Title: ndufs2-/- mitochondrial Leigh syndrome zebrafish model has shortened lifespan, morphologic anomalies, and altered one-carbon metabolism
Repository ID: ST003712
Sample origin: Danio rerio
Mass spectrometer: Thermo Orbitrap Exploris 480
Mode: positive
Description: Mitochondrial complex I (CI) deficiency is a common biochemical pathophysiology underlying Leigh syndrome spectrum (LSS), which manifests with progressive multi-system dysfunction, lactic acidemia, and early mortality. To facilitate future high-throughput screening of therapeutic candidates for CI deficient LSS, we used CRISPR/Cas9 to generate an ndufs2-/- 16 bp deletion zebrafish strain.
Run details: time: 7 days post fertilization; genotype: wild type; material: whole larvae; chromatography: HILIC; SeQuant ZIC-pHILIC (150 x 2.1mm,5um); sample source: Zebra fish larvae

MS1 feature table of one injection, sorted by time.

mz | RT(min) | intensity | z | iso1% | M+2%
170.093 | 2.63 | 1.7e5 | - | - | -
563.287 | 2.63 | 1.5e5 | - | - | -
310.223 | 2.63 | 1.0e5 | - | - | -
130.050 | 2.63 | 8.5e4 | - | - | -
151.116 | 2.63 | 8.2e4 | - | - | -
154.073 | 2.63 | 7.5e4 | - | - | -
875.505 | 2.63 | 6.9e4 | - | - | -
117.066 | 2.63 | 6.6e4 | - | - | -
541.335 | 2.63 | 6.4e4 | - | - | -
482.314 | 2.65 | 2.0e5 | - | - | -
496.329 | 2.65 | 1.6e5 | - | - | -
146.981 | 2.65 | 1.2e5 | - | - | -
454.284 | 2.65 | 1.0e5 | - | - | -
189.124 | 2.65 | 9.7e4 | - | - | -
227.212 | 2.65 | 7.5e4 | - | - | -
770.571 | 2.65 | 7.3e4 | - | - | -
187.108 | 2.65 | 7.1e4 | - | - | -
804.555 | 2.65 | 6.6e4 | - | - | -
520.281 | 2.68 | 1.1e6 | - | - | -
176.092 | 2.68 | 3.9e5 | - | - | -
88.051 | 2.68 | 2.4e5 | - | - | -
476.255 | 2.68 | 2.2e5 | - | - | -
403.256 | 2.68 | 1.9e5 | - | - | -
168.077 | 2.68 | 1.5e5 | - | - | -
190.108 | 2.68 | 1.4e5 | - | - | -
438.380 | 2.68 | 9.4e4 | - | - | -
303.212 | 2.68 | 7.3e4 | - | - | -
778.539 | 2.68 | 6.9e4 | - | - | -
124.087 | 2.70 | 6.2e5 | - | - | -
144.982 | 2.70 | 2.4e5 | - | - | -
238.142 | 2.70 | 2.1e5 | - | - | -
102.128 | 2.70 | 1.9e5 | - | - | -
95.061 | 2.70 | 1.3e5 | - | - | -
188.092 | 2.70 | 1.1e5 | - | - | -
106.050 | 2.70 | 9.2e4 | - | - | -
580.435 | 2.70 | 7.3e4 | - | - | -
377.186 | 2.72 | 1.3e6 | 1 | 18 | -
180.088 | 2.72 | 1.3e6 | - | - | -
146.081 | 2.72 | 6.4e5 | - | - | -
318.203 | 2.72 | 2.5e5 | - | - | -
